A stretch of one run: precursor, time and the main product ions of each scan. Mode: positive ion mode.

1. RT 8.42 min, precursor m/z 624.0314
477.986 53;
540.004 118;
558.016 49;
622.030 999

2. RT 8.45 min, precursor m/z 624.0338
393.969 50;
477.993 59;
540.002 140;
558.015 53;
622.028 999

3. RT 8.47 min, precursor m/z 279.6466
95.084 168;
97.968 99;
104.107 437;
107.087 104;
112.988 455;
118.920 214;
119.084 101;
121.017 104;
125.000 311;
130.024 112;
130.998 155;
135.924 233;
136.932 412;
147.919 104;
154.943 273;
162.947 648;
163.947 145;
165.125 112;
166.062 239;
172.949 160;
180.025 112;
180.956 305;
181.027 118;
184.072 999;
185.073 112;
192.958 301;
198.966 264;
204.920 106;
210.964 235;
210.995 110;
216.985 159;
228.974 109;
240.036 219;
240.101 214;
241.105 138;
262.962 103

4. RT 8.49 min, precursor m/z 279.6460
104.107 726;
112.990 153;
113.993 136;
118.921 388;
124.998 326;
128.061 162;
131.001 155;
133.106 153;
135.920 143;
136.931 573;
140.900 130;
146.938 130;
153.004 143;
154.941 213;
158.928 128;
159.980 164;
162.943 569;
166.066 153;
166.995 160;
167.067 143;
174.899 330;
180.955 409;
181.968 141;
184.073 999;
191.969 143;
192.956 181;
196.005 136;
198.967 143;
208.005 130;
210.966 181;
217.049 130;
219.168 143;
224.104 181;
242.063 170;
252.944 136;
257.130 134

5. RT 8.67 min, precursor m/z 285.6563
102.924 113;
104.105 632;
112.014 106;
112.989 414;
118.918 227;
125.000 226;
131.000 181;
131.990 86;
135.925 102;
136.931 636;
139.026 102;
154.938 189;
158.035 178;
162.943 792;
163.017 125;
172.951 113;
180.956 381;
181.022 127;
181.968 87;
184.072 999;
185.075 121;
192.956 364;
194.977 90;
198.965 87;
210.966 296;
212.964 86;
217.991 127;
228.976 216;
236.981 120;
240.099 148;
252.166 87;
254.995 99

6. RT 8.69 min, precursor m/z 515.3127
104.106 358;
105.109 92;
146.980 180;
162.945 54;
184.072 52;
313.271 321;
459.246 999;
460.252 124;
478.326 105;
485.772 72

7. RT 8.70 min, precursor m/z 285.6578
72.955 115;
104.106 559;
112.991 324;
116.985 117;
118.919 288;
120.978 118;
124.999 433;
128.978 106;
130.997 131;
135.922 106;
136.930 504;
139.867 111;
149.034 111;
150.965 110;
154.940 149;
162.947 189;
166.060 129;
167.047 113;
172.962 118;
180.959 292;
182.993 117;
184.074 999;
190.967 122;
192.958 248;
197.090 110;
198.967 177;
210.968 364;
216.952 120;
226.018 180;
228.977 205;
229.108 113;
236.964 108;
240.028 131;
240.104 129;
265.018 110;
278.891 125

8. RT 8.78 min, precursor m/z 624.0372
477.990 55;
540.005 138;
558.015 47;
622.029 999

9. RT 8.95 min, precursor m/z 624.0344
475.990 45;
477.988 54;
540.004 115;
558.018 56;
622.029 999

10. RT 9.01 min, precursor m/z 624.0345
477.989 58;
540.006 128;
558.016 49;
622.028 999

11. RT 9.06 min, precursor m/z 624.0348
477.990 59;
540.004 142;
622.029 999

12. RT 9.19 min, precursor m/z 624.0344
477.986 54;
540.005 133;
558.018 42;
622.029 999

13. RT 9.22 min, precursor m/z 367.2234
105.069 999;
107.088 525;
117.011 516;
117.069 897;
130.069 542;
141.064 533;
143.983 559;
146.106 508;
147.109 550;
160.110 516;
168.932 559;
175.032 516;
177.139 474;
178.900 491;
183.149 575;
184.991 508;
197.157 482;
209.007 482;
215.039 601;
215.065 575;
215.930 482;
216.179 567;
220.035 516;
238.966 482;
261.083 778;
278.070 482;
287.079 491;
288.900 491;
302.095 491;
316.033 516;
316.997 550;
327.240 482;
329.888 584;
337.194 516;
347.178 500;
365.271 500

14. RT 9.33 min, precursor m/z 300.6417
102.929 53;
112.021 50;
118.919 194;
136.930 999;
147.119 41;
149.132 46;
154.940 370;
158.984 52;
161.961 66;
162.949 49;
166.063 41;
171.125 44;
172.950 140;
179.913 41;
179.985 43;
180.956 46;
184.073 67;
186.869 55;
192.913 44;
192.956 354;
193.965 50;
194.973 47;
197.983 45;
210.965 229;
211.969 76;
215.918 44;
228.978 144;
232.977 56;
234.937 42;
239.046 41;
241.981 44;
252.979 46;
267.987 66;
272.881 46;
282.907 41;
298.349 69

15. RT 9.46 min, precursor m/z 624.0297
477.989 50;
540.006 133;
558.016 51;
622.029 999

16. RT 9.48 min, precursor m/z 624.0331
477.987 57;
540.006 154;
558.018 50;
622.029 999

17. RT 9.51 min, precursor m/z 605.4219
133.103 79;
146.986 92;
160.922 96;
184.073 208;
196.147 96;
272.920 77;
335.650 80;
340.124 72;
341.756 85;
348.927 104;
353.934 72;
409.030 89;
416.478 73;
434.836 85;
436.156 72;
440.486 73;
443.171 80;
446.097 83;
451.193 77;
454.972 90;
457.331 73;
458.860 75;
459.261 77;
475.325 87;
478.317 77;
487.662 73;
496.837 75;
531.569 77;
534.234 157;
540.244 79;
561.903 80;
567.000 85;
567.906 85;
593.636 75;
603.022 87;
605.424 999

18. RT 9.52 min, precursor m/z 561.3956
173.081 167;
184.072 93;
185.075 73;
210.967 76;
235.988 72;
236.991 73;
249.060 80;
277.172 84;
287.356 82;
302.022 94;
309.918 93;
341.911 78;
342.242 87;
349.943 75;
352.827 87;
372.854 72;
383.913 76;
428.917 85;
436.015 75;
444.912 90;
445.101 73;
447.497 85;
459.146 71;
459.227 105;
459.709 85;
462.512 82;
470.775 73;
477.049 100;
477.220 107;
478.929 71;
489.179 78;
495.250 81;
526.566 75;
547.862 72;
554.127 85;
561.394 999

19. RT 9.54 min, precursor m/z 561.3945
116.019 110;
139.114 94;
155.007 92;
173.088 86;
184.075 148;
187.108 107;
199.090 101;
229.967 95;
267.018 95;
288.937 94;
289.018 91;
338.127 85;
346.667 91;
360.388 108;
375.008 91;
392.315 108;
401.478 94;
406.037 83;
416.405 97;
424.469 105;
427.216 104;
429.874 89;
442.995 85;
447.956 88;
453.118 88;
459.150 86;
463.321 83;
471.860 102;
477.232 129;
479.399 94;
483.198 92;
489.919 97;
510.621 86;
518.105 97;
559.382 97;
561.396 999

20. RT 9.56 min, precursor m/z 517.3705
137.133 87;
145.057 78;
159.004 88;
163.093 88;
172.900 87;
172.952 80;
184.075 204;
189.038 81;
219.080 87;
233.132 81;
237.031 88;
280.088 88;
288.900 90;
290.146 78;
312.864 93;
317.269 85;
317.663 81;
322.902 91;
328.974 94;
331.901 85;
374.834 82;
385.979 111;
388.065 85;
398.859 84;
403.486 80;
408.278 97;
415.155 90;
417.185 113;
421.975 93;
430.220 88;
433.479 100;
435.429 90;
444.190 93;
451.781 96;
454.068 82;
517.368 999

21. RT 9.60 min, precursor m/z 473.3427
120.975 86;
157.100 83;
173.005 81;
184.069 82;
190.022 95;
190.859 82;
197.040 88;
197.938 88;
198.970 82;
213.972 92;
216.021 92;
228.906 81;
233.010 95;
249.098 92;
252.106 81;
266.069 97;
280.875 83;
294.324 90;
295.200 82;
297.076 86;
313.865 83;
325.253 85;
341.392 82;
354.878 89;
365.043 96;
366.261 83;
367.939 106;
370.141 102;
373.841 102;
384.015 92;
391.177 89;
392.966 90;
400.008 83;
415.017 86;
449.993 85;
473.345 999

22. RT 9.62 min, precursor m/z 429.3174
98.977 74;
122.061 80;
165.950 76;
184.072 153;
186.950 82;
196.016 75;
202.931 79;
205.023 75;
219.180 76;
228.921 101;
232.937 84;
238.105 79;
240.824 79;
240.960 74;
244.810 72;
260.945 72;
278.904 80;
296.911 80;
297.926 78;
299.892 83;
312.906 91;
312.980 80;
316.037 97;
321.198 75;
326.089 102;
329.076 79;
330.301 84;
339.955 87;
340.238 71;
359.418 72;
368.836 83;
376.069 101;
394.431 80;
417.161 72;
426.785 87;
429.316 999

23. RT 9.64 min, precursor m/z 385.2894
138.037 97;
145.984 98;
169.015 113;
169.984 97;
172.999 161;
181.009 91;
181.092 90;
184.071 91;
188.928 115;
199.914 156;
199.987 107;
203.876 115;
206.922 91;
208.014 102;
210.952 90;
223.030 98;
229.958 117;
244.884 98;
256.936 107;
266.924 97;
279.280 90;
283.168 100;
287.113 93;
288.968 134;
291.093 98;
294.092 107;
300.005 115;
309.021 91;
309.053 103;
312.115 110;
313.950 159;
321.188 100;
324.324 91;
331.208 100;
370.286 100;
385.291 999

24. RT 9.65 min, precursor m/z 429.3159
118.965 99;
131.086 90;
136.931 105;
142.036 82;
144.102 85;
153.156 102;
154.940 85;
158.934 91;
161.972 93;
162.048 100;
164.152 88;
188.915 87;
191.123 90;
195.969 85;
231.942 91;
232.946 97;
264.067 91;
269.064 103;
282.886 85;
285.177 85;
291.083 97;
297.076 100;
307.229 87;
313.190 88;
322.974 87;
330.152 88;
336.190 82;
338.928 100;
341.108 85;
356.909 90;
361.061 91;
362.935 113;
370.072 100;
396.961 99;
401.765 97;
429.317 999

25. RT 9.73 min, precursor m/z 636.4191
104.109 52;
113.064 53;
158.092 55;
184.072 999;
184.109 139;
185.073 86;
233.037 48;
235.902 60;
290.954 57;
321.049 51;
331.216 52;
341.307 63;
346.889 48;
375.143 51;
392.209 50;
410.916 50;
423.047 52;
440.820 48;
455.961 48;
457.561 56;
458.003 54;
477.510 48;
483.447 66;
486.691 48;
487.481 52;
494.604 50;
519.456 57;
531.619 59;
532.175 52;
532.855 51;
553.832 61;
564.846 50;
576.604 57;
583.766 56;
605.057 52;
636.425 148

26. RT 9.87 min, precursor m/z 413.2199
104.978 104;
133.103 85;
162.961 85;
173.985 97;
176.962 94;
177.166 89;
199.144 86;
203.106 91;
229.061 132;
244.968 86;
245.115 92;
249.924 91;
253.869 98;
260.920 101;
273.081 97;
276.069 86;
286.881 95;
288.062 101;
293.177 475;
295.271 113;
298.938 94;
311.138 89;
311.188 999;
312.193 278;
313.992 94;
315.984 97;
318.074 98;
320.191 142;
321.199 89;
329.198 242;
337.210 132;
361.220 94;
367.210 135;
371.260 91;
377.846 91;
398.898 86

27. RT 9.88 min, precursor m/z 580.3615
95.082 122;
98.983 139;
99.044 190;
124.070 114;
173.084 135;
180.910 131;
184.070 188;
210.046 120;
225.050 159;
271.138 116;
304.945 137;
345.123 131;
350.055 130;
351.251 186;
363.231 118;
379.372 137;
399.375 118;
399.928 122;
410.501 128;
421.763 128;
433.388 126;
439.340 999;
440.343 289;
441.067 124;
441.343 179;
442.329 118;
442.489 128;
445.180 122;
447.005 159;
456.025 131;
466.703 131;
470.503 122;
476.315 116;
483.771 124;
545.127 120;
562.337 122

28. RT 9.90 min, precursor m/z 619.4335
104.110 61;
125.988 42;
184.072 559;
204.978 58;
227.922 41;
229.925 50;
245.936 49;
248.922 45;
267.947 42;
269.936 53;
289.946 94;
291.941 45;
331.954 124;
332.943 58;
336.951 58;
351.958 67;
352.940 47;
353.956 105;
371.975 67;
391.967 45;
393.967 194;
395.967 53;
413.974 182;
414.971 65;
415.973 124;
455.988 141;
457.978 98;
475.991 215;
477.990 442;
478.986 58;
538.019 49;
540.006 999;
541.001 106;
558.009 402;
559.018 48;
619.433 290

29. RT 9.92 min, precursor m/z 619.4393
125.993 75;
127.066 54;
184.074 720;
206.969 100;
269.934 67;
288.934 66;
290.005 93;
290.923 132;
291.939 54;
311.944 105;
330.961 59;
331.957 147;
332.949 63;
333.950 103;
351.960 199;
353.948 123;
354.940 74;
371.965 73;
390.728 53;
393.970 300;
413.977 145;
414.965 64;
415.974 194;
455.984 408;
457.980 78;
475.994 286;
477.988 336;
478.988 83;
494.011 54;
540.005 999;
540.170 54;
541.007 259;
558.015 368;
559.031 65;
602.028 81;
619.438 392

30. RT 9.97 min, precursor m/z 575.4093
132.077 87;
157.010 82;
184.073 209;
256.952 90;
275.151 98;
278.904 87;
285.198 93;
304.941 98;
318.245 77;
321.962 99;
327.115 92;
329.206 77;
330.022 86;
358.434 85;
372.046 99;
379.345 90;
389.070 98;
393.199 89;
393.902 112;
415.476 96;
425.655 82;
429.676 108;
470.322 89;
478.321 99;
479.316 102;
479.944 83;
487.789 79;
488.924 90;
494.130 79;
494.932 90;
501.025 102;
503.554 83;
506.501 86;
508.030 89;
555.308 79;
575.411 999

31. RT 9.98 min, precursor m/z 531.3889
125.993 79;
173.990 72;
183.969 74;
196.906 75;
209.907 78;
211.962 81;
243.199 70;
246.051 70;
259.898 79;
263.986 79;
273.970 76;
304.059 76;
307.079 80;
313.026 71;
337.070 86;
340.146 72;
350.170 70;
358.992 80;
360.037 72;
369.276 71;
383.894 95;
384.658 97;
386.933 74;
407.466 70;
415.419 84;
417.966 79;
420.488 78;
422.151 75;
442.920 90;
445.243 79;
452.509 71;
460.802 78;
462.552 98;
478.441 98;
495.999 72;
531.385 999

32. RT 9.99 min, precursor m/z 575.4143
87.904 88;
95.083 78;
104.109 81;
141.891 85;
173.015 76;
218.906 78;
244.206 78;
248.944 85;
265.213 88;
272.986 95;
295.195 76;
302.926 103;
340.286 77;
364.412 91;
373.999 76;
381.328 76;
398.259 80;
423.174 88;
428.109 88;
430.386 81;
435.384 87;
445.017 77;
447.316 85;
452.128 78;
454.373 78;
454.832 77;
459.286 76;
462.388 83;
483.150 83;
485.984 80;
486.015 84;
493.396 77;
494.985 81;
501.181 85;
532.313 81;
575.412 999

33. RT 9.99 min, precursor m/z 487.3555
119.080 104;
124.090 108;
131.088 120;
136.928 104;
167.016 184;
184.075 104;
190.975 99;
195.031 104;
229.071 110;
255.181 104;
268.125 103;
273.022 115;
273.954 110;
276.880 111;
278.807 110;
280.114 110;
285.857 122;
313.315 101;
314.207 110;
316.865 108;
318.373 113;
333.909 101;
341.076 113;
344.251 118;
350.155 101;
353.058 108;
366.417 101;
369.789 129;
371.885 110;
372.115 124;
375.058 110;
383.151 108;
397.127 110;
406.173 101;
412.402 108;
487.361 999

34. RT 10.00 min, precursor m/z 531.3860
156.077 80;
170.033 92;
171.018 87;
192.065 77;
200.956 117;
266.046 87;
280.962 75;
289.093 75;
289.882 74;
300.958 78;
322.134 75;
340.018 80;
341.290 81;
350.393 95;
363.027 81;
363.930 95;
367.919 77;
382.071 81;
391.464 75;
393.144 84;
401.331 92;
401.949 75;
404.847 77;
421.428 99;
423.850 75;
427.216 81;
442.208 77;
443.134 87;
448.993 85;
466.097 84;
466.239 75;
470.275 77;
471.886 75;
483.758 75;
488.598 87;
531.383 999

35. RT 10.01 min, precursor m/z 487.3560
104.111 98;
136.923 103;
140.970 100;
145.098 116;
171.029 98;
184.072 110;
220.038 120;
229.070 103;
237.016 124;
239.046 110;
264.999 124;
299.072 96;
306.891 96;
310.966 134;
316.890 106;
324.220 103;
327.053 110;
339.288 98;
349.887 106;
352.729 106;
363.383 105;
371.413 113;
372.223 103;
382.888 100;
389.078 118;
390.882 100;
399.944 108;
401.953 124;
409.075 105;
412.908 96;
444.051 96;
447.005 115;
451.189 96;
469.554 126;
479.325 96;
487.362 999

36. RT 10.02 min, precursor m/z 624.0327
184.072 70;
477.988 55;
540.005 140;
558.015 61;
622.030 999

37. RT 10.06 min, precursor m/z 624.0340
477.988 58;
540.006 122;
622.029 999

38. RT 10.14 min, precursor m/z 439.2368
131.000 138;
144.148 64;
175.111 75;
191.167 62;
199.006 61;
200.077 68;
210.046 69;
234.059 61;
241.062 80;
242.080 58;
260.033 80;
264.005 58;
269.120 65;
282.739 79;
300.882 66;
308.947 61;
312.175 65;
314.662 75;
314.876 73;
319.194 999;
319.245 88;
320.199 240;
321.197 86;
337.204 939;
337.995 66;
338.208 381;
339.284 73;
340.213 67;
341.212 61;
347.201 66;
355.221 163;
356.224 134;
357.007 67;
361.213 62;
378.818 66;
393.238 59

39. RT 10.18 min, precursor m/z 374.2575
95.085 48;
107.084 47;
109.100 56;
112.027 45;
112.990 72;
123.114 42;
131.000 661;
133.101 57;
135.115 67;
137.131 65;
147.115 43;
149.012 278;
161.130 52;
197.118 210;
206.123 92;
223.048 52;
263.234 137;
319.193 883;
320.198 253;
321.199 42;
337.204 999;
337.274 55;
338.207 213;
339.205 66;
355.216 103;
374.255 96

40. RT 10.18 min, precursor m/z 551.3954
107.087 49;
109.099 99;
112.028 42;
123.117 52;
131.001 390;
132.005 55;
149.012 157;
175.143 85;
184.074 73;
197.118 499;
198.119 61;
206.125 256;
243.141 188;
245.227 73;
263.237 194;
264.241 47;
319.194 603;
320.196 92;
321.202 68;
323.180 49;
337.205 788;
337.277 87;
338.206 142;
338.270 67;
339.212 49;
355.214 73;
374.257 999;
374.758 745;
375.260 239;
375.762 56;
393.229 127;
394.237 47

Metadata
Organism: Mus musculus
MS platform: maXis
Preparation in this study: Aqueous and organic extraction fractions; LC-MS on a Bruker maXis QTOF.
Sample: extract: aqueous
Dataset: Mouse dataset
